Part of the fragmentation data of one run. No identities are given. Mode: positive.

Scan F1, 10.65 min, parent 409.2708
dominant [50-100%]	113.0002 169.0256
minor [5-20%]	94.9870 203.0377 314.0804 136.0177 177.1063 121.9693 136.0643 259.0474 219.2117 389.2337 110.9738 283.8821

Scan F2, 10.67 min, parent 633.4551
dominant [50-100%]	633.4527
minor [5-20%]	349.2362 328.2299 193.0742 126.9565 194.0613 159.1132 136.0665 432.9021 313.1231 296.0978 323.9215 329.1621 154.9411

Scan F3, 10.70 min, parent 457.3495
dominant [50-100%]	457.3478
minor [5-20%]	169.0302 415.2321 255.1210 219.0293 229.2249 333.2318 352.1360 355.1143 142.0244 152.0524 406.0444 163.1553 129.9738

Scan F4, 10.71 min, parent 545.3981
dominant [50-100%]	545.4030
minor [5-20%]	268.9754 490.1037 299.1739 198.1562 194.9181 182.9282 257.9418 362.3056 337.2132 390.2515 132.0162 502.2531 513.8842

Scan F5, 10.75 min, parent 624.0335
dominant [50-100%]	622.0290
minor [5-20%]	540.0046 558.0161 477.9900 475.9937
trace [0-5%]	393.9689 455.9872 413.9728 624.0348 415.9713 331.9531 541.0091 351.9600 353.9555

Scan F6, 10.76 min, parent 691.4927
dominant [50-100%]	691.4958
minor [5-20%]	152.0597 184.0737 371.0025 504.3266 173.1396 169.0188 370.8264 135.0274 442.8220 649.9995 441.1463 630.0111 160.0850

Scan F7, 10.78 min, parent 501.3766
dominant [50-100%]	501.3759
minor [5-20%]	390.1691 319.9093
trace [0-5%]	209.0963 328.2684 225.1194 367.2029 149.0937 233.9305 166.0165 433.2036 149.0209 171.0822 374.0757

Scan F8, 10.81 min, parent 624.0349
dominant [50-100%]	622.0283
minor [5-20%]	540.0061 477.9916 558.0167
trace [0-5%]	393.9688 455.9851 624.0351 475.9924 415.9723 269.9391

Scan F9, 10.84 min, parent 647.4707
dominant [50-100%]	647.4686
minor [5-20%]	644.0112 335.1535 330.2480 185.0255
trace [0-5%]	309.1606 370.2443 319.1982 319.8946 321.2221 361.3220 177.1008 330.0891 301.1413

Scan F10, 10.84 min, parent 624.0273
dominant [50-100%]	622.0280
minor [5-20%]	540.0051 477.9873
trace [0-5%]	393.9686 558.0173 475.9938 455.9859 331.9543 541.0068 415.9707

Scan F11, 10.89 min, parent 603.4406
dominant [50-100%]	603.4417
minor [5-20%]	351.2477
trace [0-5%]	301.1424 458.4341 263.2040 441.3761 281.1460 220.9989 239.0506 359.9373 304.2667 323.1639 323.2114 345.2361

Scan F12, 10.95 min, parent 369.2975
dominant [50-100%]	369.2955
major [20-50%]	327.2307
minor [5-20%]	97.9668 328.2283 174.9934 250.0850 340.2360 264.8411 303.8122 139.0115 211.1091 176.9907 264.8735 265.1194

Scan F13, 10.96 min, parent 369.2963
dominant [50-100%]	369.2949
minor [5-20%]	327.2305 303.2003 349.2208 209.0318 299.8752 328.2054 213.9474 169.0160 152.0546 321.2042 160.9839 191.0134 199.0270

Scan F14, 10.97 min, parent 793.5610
dominant [50-100%]	793.5591
minor [5-20%]	226.1461 482.8995 363.2856 365.8931 337.1177 499.8540 501.4863 213.0862 110.0667 291.1721 382.7479 592.8029 499.3209

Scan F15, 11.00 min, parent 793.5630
dominant [50-100%]	793.5590
minor [5-20%]	711.8998 114.9069 384.9911 141.1065 158.0966 155.0744 545.8210 103.8486 339.2186 598.1481 481.8473 302.9868 137.1326

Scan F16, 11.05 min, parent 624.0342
dominant [50-100%]	622.0286
minor [5-20%]	540.0075 477.9902 558.0134 475.9926
trace [0-5%]	393.9695 455.9870 624.0376 331.9523 413.9792 541.0112 415.9743

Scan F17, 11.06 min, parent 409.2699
dominant [50-100%]	169.0270 113.0011
minor [5-20%]	94.9884 253.2796 319.2873 229.0101 253.2005 139.0318 201.1614 211.0689 174.9806 112.0548 151.0124 173.1318

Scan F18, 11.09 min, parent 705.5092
dominant [50-100%]	705.5093
minor [5-20%]	184.0685
trace [0-5%]	336.9000 214.0536 324.2646 398.7787 548.2853 112.9972 332.6944 228.0663 415.2275 335.1571 482.1573 624.0523

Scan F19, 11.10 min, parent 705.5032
dominant [50-100%]	705.5054
minor [5-20%]	184.0736
trace [0-5%]	320.0698 351.3422 566.2802 184.1139 286.8377 425.2355 136.0593 341.2131 463.2213 299.1778 346.2712 216.9786

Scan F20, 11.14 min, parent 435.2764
dominant [50-100%]	169.0205 112.9973
minor [5-20%]	170.0254 266.2660 136.1218 358.3163 151.0040 168.9837 186.0149 283.2594 135.1119 122.9739 262.9168 359.2425

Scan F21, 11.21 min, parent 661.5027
dominant [50-100%]	661.5044
trace [0-5%]	337.2195 337.1839 335.1754 203.0239 348.2368 338.1796 335.0764 280.1618 289.0075 261.1356 303.3041 168.9049 318.8210

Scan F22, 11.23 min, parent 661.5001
dominant [50-100%]	661.5012
trace [0-5%]	359.1740 335.1754 211.0391 339.1765 146.0988 184.0741 150.9548 482.5619 113.0084 218.0411 177.0046 213.2278 589.2075

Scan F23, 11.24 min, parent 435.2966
dominant [50-100%]	169.0283 113.0026
minor [5-20%]	170.0287 256.9445 141.9610 171.0062 147.0148 139.0139 91.0577 337.2089 407.8661 213.0945 200.8926 216.0410

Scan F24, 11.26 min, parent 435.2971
dominant [50-100%]	169.0298 113.0025
minor [5-20%]	296.9669 266.9344 147.0338 243.1546 53.0138 187.0443 110.1172 169.1130 185.0217 390.7943 225.0945 265.9091

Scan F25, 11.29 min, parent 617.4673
dominant [50-100%]	617.4705
minor [5-20%]	540.0101 558.0226 351.9687 393.9753 455.9977 415.9738 477.9960 335.1792 331.9661 415.9147 337.1744 602.0396 425.0899

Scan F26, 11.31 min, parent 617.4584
dominant [50-100%]	617.4604
minor [5-20%]	540.0046 477.9905 558.0142
trace [0-5%]	331.9457 458.0146 351.2426 125.9909 475.9955 337.2079 415.9734 395.9778 246.9162 309.9499

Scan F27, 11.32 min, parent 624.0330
dominant [50-100%]	622.0296
minor [5-20%]	540.0050 477.9900 558.0173
trace [0-5%]	475.9908 393.9733 624.0316 455.9880 331.9526 413.9750 541.0070 351.9593 415.9731

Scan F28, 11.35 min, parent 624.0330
dominant [50-100%]	622.0300
minor [5-20%]	540.0055 558.0208 477.9890
trace [0-5%]	455.9891 393.9720 475.9940 624.0317 413.9770 415.9731 351.9634 541.0107 331.9551

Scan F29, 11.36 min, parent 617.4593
dominant [50-100%]	617.4584
trace [0-5%]	540.0056 558.0100 289.9420 475.9767 477.9853 413.9784 373.9570 347.9631 455.9809 292.9184 334.1705 207.9758 320.1403

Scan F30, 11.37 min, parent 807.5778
dominant [50-100%]	807.5783
trace [0-5%]	136.0780 464.4799 806.0685 588.9091 120.0908 803.4453 113.1368 161.1127 572.1232 187.1080 341.3016 594.2809 152.0596

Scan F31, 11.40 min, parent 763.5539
dominant [50-100%]	763.5536
minor [5-20%]	184.0694
trace [0-5%]	282.9582 277.1834 278.1373 137.0605 152.0521 210.1081 260.0110 185.0712 185.0985 221.1256 334.1644 436.0130

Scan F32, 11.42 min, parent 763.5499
dominant [50-100%]	763.5523
minor [5-20%]	184.0767
trace [0-5%]	257.2531 185.0794 233.1677 480.1299 117.0949 186.0825 286.9309 701.3745 324.7981 330.8913 337.1470 634.0430

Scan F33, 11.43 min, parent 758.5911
dominant [50-100%]	184.0747 169.1936
major [20-50%]	257.2492 177.1100 258.2524
minor [5-20%]	97.1030 131.1017 175.1344 433.3565 341.1811 221.1404 213.2197 491.3855 184.1667

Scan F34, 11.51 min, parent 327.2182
dominant [50-100%]	327.2172
major [20-50%]	325.2006
minor [5-20%]	149.0254 209.8707 159.9336 239.8851 198.1381 191.1445 241.8718 185.0924 233.9953 100.0720 203.1412 261.8936

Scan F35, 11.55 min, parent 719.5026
dominant [50-100%]	719.5040
trace [0-5%]	184.0676 338.2155 268.9587 221.1360 341.1440 471.1924 151.9491 133.0802 169.0182 185.0816 226.0729 282.9819 395.1118

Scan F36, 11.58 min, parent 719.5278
dominant [50-100%]	719.5241
trace [0-5%]	184.0783 99.1127 213.2260 159.1429 234.1763 402.2034 123.0582 341.3350 398.1951 133.1053 156.0809 462.0105 589.0045

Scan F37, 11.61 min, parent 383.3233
dominant [50-100%]	383.3218
minor [5-20%]	331.2285 137.0143 339.2418 201.1022 224.7620 313.2140 259.9546 321.2244 111.1277 126.9713 339.2955 283.1338 161.1425

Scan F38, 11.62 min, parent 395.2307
dominant [50-100%]	174.9971 159.0000 173.0157 189.0133 171.0003
major [20-50%]	185.0184 201.0274 213.0431 199.0087 144.9964 184.9926 167.0381 143.0084 161.0008

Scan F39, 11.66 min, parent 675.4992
dominant [50-100%]	675.5000
trace [0-5%]	321.2365 351.2584 569.4257 368.6781 406.2243 267.1169 184.0738 462.2505 673.9893 342.1402 654.0900 371.0099 395.3134

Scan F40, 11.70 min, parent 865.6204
dominant [50-100%]	865.6216
trace [0-5%]	298.9983 520.3203 590.4198 398.2751 282.1200 804.7980 211.1063 299.2527 223.1420 170.1938 556.1329 849.9571 424.7968

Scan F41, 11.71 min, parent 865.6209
dominant [50-100%]	865.6119
trace [0-5%]	349.1788 510.7233 113.0010 117.0988 302.2816 53.0616 530.8905 329.1857 339.1196 588.1928 841.4215 136.0681 169.1964

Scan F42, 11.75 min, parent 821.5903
dominant [50-100%]	821.5898
trace [0-5%]	184.0770 515.0078 704.3746 575.0189 634.5735 125.1013 820.0165 282.9801 247.2469 497.2773 118.0987 173.1176 264.1220

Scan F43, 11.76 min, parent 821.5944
dominant [50-100%]	821.5931
trace [0-5%]	169.1977 257.2461 452.9757 317.9524 214.2569 427.2123 325.0878 237.1696 795.4346 516.8383 187.0233 312.8373 461.1860

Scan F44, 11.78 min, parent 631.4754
dominant [50-100%]	631.4725
minor [5-20%]	336.1807 224.0434
trace [0-5%]	313.1996 351.2396 354.1982 238.0636 328.1557 327.2191 355.1852 398.1076 332.2520 367.1979 405.2625

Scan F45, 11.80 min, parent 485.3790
dominant [50-100%]	485.3783
trace [0-5%]	375.1789 254.9713 447.2367 245.9371 258.9862 141.0004 132.1005 134.0244 190.8733 315.9039 175.8781 191.0408 205.0391

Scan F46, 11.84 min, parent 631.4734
dominant [50-100%]	631.4741
trace [0-5%]	336.1847 321.2430 343.2178 307.1052 120.9635 199.0286 332.2230 494.3140 527.1475 259.0629 214.2203 352.2582 355.1896

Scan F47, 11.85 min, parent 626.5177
dominant [50-100%]	623.0273 169.1944
major [20-50%]	624.0304 213.2203
minor [5-20%]	113.1268 175.1278 257.2477 301.2784 359.3163 541.0074 394.9551 191.1246 214.2255 478.0043

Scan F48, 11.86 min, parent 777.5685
dominant [50-100%]	777.5665
trace [0-5%]	97.1206 185.0740 253.9692 498.3039 734.8821 582.6971 728.0117 185.1389 177.1112 205.0933 419.1290 311.2224 146.0965

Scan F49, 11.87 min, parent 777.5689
dominant [50-100%]	777.5662
trace [0-5%]	302.2771 286.9915 169.1939 264.2720 228.1173 406.4444 762.3081 745.1673 462.2801 125.0086 158.8798 178.1127 467.0619

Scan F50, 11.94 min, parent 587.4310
dominant [50-100%]	587.4324
minor [5-20%]	299.1316 301.1364
trace [0-5%]	300.1291 584.9675 260.9148 475.9759 257.1155 339.2178 153.0643 211.1388 104.9812 367.1692 131.0890

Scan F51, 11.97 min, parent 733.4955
dominant [50-100%]	733.4971
minor [5-20%]	184.0594
trace [0-5%]	351.9353 337.1535 393.8048 405.3241 659.2048 161.1308 341.2896 677.1721 474.1572 284.2768 369.0336 376.1469

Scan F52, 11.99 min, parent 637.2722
dominant [50-100%]	581.2101 525.1525 393.0658 337.0054
major [20-50%]	582.2156 637.2695
minor [5-20%]	147.1085 469.0926 239.0354 394.0694 526.1592 583.2120 295.0970 395.0685

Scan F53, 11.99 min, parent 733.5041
dominant [50-100%]	733.5015
trace [0-5%]	184.0642 422.3571 250.3173 138.0185 665.8255 565.6979 307.1246 351.2340 182.0217 731.2742 258.2411 206.0089 144.0637

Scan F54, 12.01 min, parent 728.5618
dominant [50-100%]	257.2380 177.1044
major [20-50%]	169.1879 213.2158 113.1260 111.1142 258.2469 131.1028 285.2744 728.5510 345.2880 173.1105 301.2589 403.3277

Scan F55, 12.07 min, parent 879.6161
dominant [50-100%]	879.6137
trace [0-5%]	482.6781 133.0907 169.1902 196.0049 336.1686 258.2991 495.0893 127.0383 213.2136 122.0738 682.4041 147.0990 761.1539

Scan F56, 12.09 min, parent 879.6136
dominant [50-100%]	879.6168
trace [0-5%]	390.2107 159.0905 592.6831 105.1121 590.8846 99.0831 124.0808 158.9890 315.2648 878.0867 309.0977 351.2366 719.3655

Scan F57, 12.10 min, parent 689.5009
dominant [50-100%]	689.4983
trace [0-5%]	519.2462 108.0837 188.1053 283.0889 516.2988 123.1150 412.8036 352.9318 388.8295 397.8375 497.2332 135.9218 171.1899

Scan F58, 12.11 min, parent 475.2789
dominant [50-100%]	251.0402 363.1621 307.0997
minor [5-20%]	364.1661 473.2355 342.2994 147.1210 419.2188 308.1006 341.2831 333.0496 365.7632 244.1736 353.0756

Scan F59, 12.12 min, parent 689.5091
dominant [50-100%]	689.5085
trace [0-5%]	207.8018 610.1617 608.8024 641.6928 679.9562 442.7715 136.1090 233.1261 149.0218 486.2733 302.2711 596.4184 351.1520

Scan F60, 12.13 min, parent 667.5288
dominant [50-100%]	622.0209
major [20-50%]	623.0211
minor [5-20%]	257.2421 540.0012 213.2196 359.3258 175.1404 312.8596 111.1142 117.0866 513.2797 169.1931 301.2668 173.1274

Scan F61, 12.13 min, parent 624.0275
dominant [50-100%]	622.0238
minor [5-20%]	539.9987 477.9819 558.0128
trace [0-5%]	393.9669 624.0333 475.9904 455.9845 413.9734 415.9667 331.9496 541.0021 478.9839

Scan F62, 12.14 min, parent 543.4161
dominant [50-100%]	543.4160
trace [0-5%]	441.3255 137.9193 321.2228 367.2447 322.1780 461.0887 421.6562 225.0515 233.1686 286.9856 500.0675 540.5146 301.2119

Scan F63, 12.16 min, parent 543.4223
dominant [50-100%]	543.4214
trace [0-5%]	333.1808 141.1539 288.0502 179.1331 237.8381 284.2976 315.1699 373.2763 287.1771 125.0777 343.2148 208.9402 173.9959

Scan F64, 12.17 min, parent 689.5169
dominant [50-100%]	689.5179
trace [0-5%]	169.1903 327.2271 226.1134 495.1150 674.0150 680.8908 597.6868 351.2671 434.3338 155.1565 282.8146 622.0878 301.2622

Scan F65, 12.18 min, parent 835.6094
dominant [50-100%]	835.6074
trace [0-5%]	184.0749 177.1120 157.8893 786.8485 458.2973 785.3326 136.0594 415.0535 127.1506 390.3375 206.0567 497.2599 529.7665

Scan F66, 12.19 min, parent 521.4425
dominant [50-100%]	363.1662 112.9995 213.2242
major [20-50%]	364.1729 307.1071 118.0973 102.0698 117.0863 158.0942 127.1531 169.1893 361.1371 423.0982 341.1812

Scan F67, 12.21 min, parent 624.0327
dominant [50-100%]	622.0300
minor [5-20%]	540.0064 477.9884 558.0164
trace [0-5%]	455.9852 475.9908 393.9710 331.9534 624.0300 413.9762 351.9577 415.9727

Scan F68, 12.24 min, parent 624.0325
dominant [50-100%]	622.0285
minor [5-20%]	540.0073 477.9884 558.0140
trace [0-5%]	475.9966 415.9742 393.9698 624.0338 455.9875 413.9744 541.0096 331.9533 351.9576

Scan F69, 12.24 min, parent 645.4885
dominant [50-100%]	645.4902
minor [5-20%]	121.0271 365.1543 153.1080 204.9369 554.1425
trace [0-5%]	159.9868 284.8249 265.1160 345.1756 385.0578 437.1180 232.1310 333.1553

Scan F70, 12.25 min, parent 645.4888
dominant [50-100%]	645.4888
trace [0-5%]	169.0368 182.0205 121.9451 364.2223 252.2756 277.9618 117.0971 141.0452 365.1258 196.0101 327.2300 486.1245 271.1703

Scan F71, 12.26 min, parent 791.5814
dominant [50-100%]	791.5851
minor [5-20%]	184.0715
trace [0-5%]	605.5416 279.7676 348.1967 213.2257 291.9971 151.0905 496.8814 606.4564 723.2740 545.7612 512.0739 229.8953

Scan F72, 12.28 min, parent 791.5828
dominant [50-100%]	791.5839
minor [5-20%]	184.0730
trace [0-5%]	605.5457 177.1096 483.8524 606.5698 491.4153 381.2652 358.2003 286.9882 606.5298 125.0598 268.1541 270.2640

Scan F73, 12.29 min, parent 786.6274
dominant [50-100%]	257.2473 184.0737
major [20-50%]	177.1124 169.1938 213.2241 403.3413
minor [5-20%]	786.6273 131.1053 170.1935 178.1149 113.1278 329.3107 197.2266 301.2722

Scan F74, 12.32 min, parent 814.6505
dominant [50-100%]	184.0733
major [20-50%]	169.1946 301.2734 175.1338
minor [5-20%]	177.1143 257.2471 419.2529 204.9792 641.9803 131.1104 319.2173 449.2270 438.9770 464.1450

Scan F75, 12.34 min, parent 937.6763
dominant [50-100%]	937.6754
trace [0-5%]	127.1579 605.0222 337.2709 331.1874 379.1707 650.1453 323.9102 610.9921 859.4983 505.3753 305.9673 243.0714 253.0323

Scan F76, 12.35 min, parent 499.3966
dominant [50-100%]	499.3951
minor [5-20%]	497.2776 441.2141 111.1139 184.0641 289.1550
trace [0-5%]	268.9586 118.9845 256.9153 310.9472 359.2807 136.0546 119.9557 396.7330

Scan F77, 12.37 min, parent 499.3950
dominant [50-100%]	499.3954
major [20-50%]	497.2795
minor [5-20%]	441.2136
trace [0-5%]	268.9484 400.8337 451.1720 270.2448 145.1013 175.0331 435.7476 176.9713 279.0299 398.7154 156.9640

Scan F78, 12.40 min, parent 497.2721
dominant [50-100%]	497.2772
major [20-50%]	441.2119
minor [5-20%]	169.0273 184.0726 112.9962 442.2140 231.8803 296.7448 115.9577 368.0677 117.9579 302.7915 348.1152 372.2438

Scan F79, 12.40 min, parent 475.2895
dominant [50-100%]	251.0449 307.1057 363.1728
major [20-50%]	252.0547 364.1762
minor [5-20%]	308.1099 419.2332 389.3211 473.2553 301.1439 363.2508 290.1595 459.4637 231.0840

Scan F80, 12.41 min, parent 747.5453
dominant [50-100%]	747.5439
minor [5-20%]	184.0703 185.0753 481.3018 407.2628
trace [0-5%]	425.2778 426.2782 170.1925 541.1368 311.3193 669.9485 463.2869 478.0772 664.0263

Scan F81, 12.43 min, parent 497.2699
dominant [50-100%]	497.2677
major [20-50%]	441.2113 112.9996 442.2191 115.9669
minor [5-20%]	211.1114 379.2654 383.3292 287.0104 494.5495 477.8279 333.1387 119.9694 141.9697

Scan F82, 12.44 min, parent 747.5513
dominant [50-100%]	747.5524
minor [5-20%]	184.0719 481.3032
trace [0-5%]	425.2781 185.0741 717.6335 426.2813 157.0075 399.7885 232.0926 359.2177 510.2000 117.0875 213.2133

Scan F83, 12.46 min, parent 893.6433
dominant [50-100%]	893.6483
trace [0-5%]	341.2298 155.1797 214.2309 257.0590 355.1979 169.0282 134.0854 519.6858 322.2499 326.0972 363.1767 548.7325 680.6620

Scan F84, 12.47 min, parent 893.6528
dominant [50-100%]	893.6537
trace [0-5%]	117.0924 889.7090 214.2276 368.2550 458.8215 213.2289 798.3890 524.3643 133.0975 179.1199 365.3200 249.1213 837.5559

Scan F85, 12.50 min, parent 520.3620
dominant [50-100%]	363.1752
major [20-50%]	419.2266 251.0608 202.0666 307.1135 240.9036 405.1128 399.0771 254.9251 289.1711 335.2119
minor [5-20%]	124.0804 385.2626 389.8078

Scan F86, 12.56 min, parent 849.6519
dominant [50-100%]	849.6552
trace [0-5%]	519.2659 161.1280 257.2584 720.3283 140.0718 235.1665 177.1210 351.2637 495.2550 399.0501 302.2650 417.1675 823.7523

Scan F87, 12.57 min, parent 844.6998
dominant [50-100%]	257.2559
major [20-50%]	177.1151 301.2859 285.2848 844.7038 258.2577 117.0988
minor [5-20%]	213.2286 197.2335 241.2652 133.0909 141.1672 329.3193 169.1999

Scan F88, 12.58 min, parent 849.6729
dominant [50-100%]	849.6692
trace [0-5%]	846.7023 169.2055 184.0817 177.1191 258.2658 175.1449 357.1056 124.0876 395.2539 431.1920 434.3140 758.1975 579.5259

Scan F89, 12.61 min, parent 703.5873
dominant [50-100%]	703.5884
minor [5-20%]	184.0912
trace [0-5%]	364.2908 338.2208 339.3190 125.0096 134.0924 250.2650 567.5697 131.1172 315.2545 379.2280 121.1066 162.1437

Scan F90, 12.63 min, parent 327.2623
dominant [50-100%]	327.2611
minor [5-20%]	286.3042 233.9298 284.3284 192.8935 109.1142 325.2260 205.1793 245.0057 268.1354 159.1597 149.1456 279.0345 173.1777

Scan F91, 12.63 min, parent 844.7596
dominant [50-100%]	257.2733 301.3078
major [20-50%]	169.2140 111.1257 403.3691 133.1036 177.1303 258.2771 329.3376 184.0820 213.2491 127.1603 219.1841 360.3651

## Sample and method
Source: Homo sapiens
Acquired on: maXis
Preparation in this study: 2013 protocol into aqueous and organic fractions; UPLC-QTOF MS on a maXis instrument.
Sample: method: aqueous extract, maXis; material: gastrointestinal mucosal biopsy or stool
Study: Human dataset
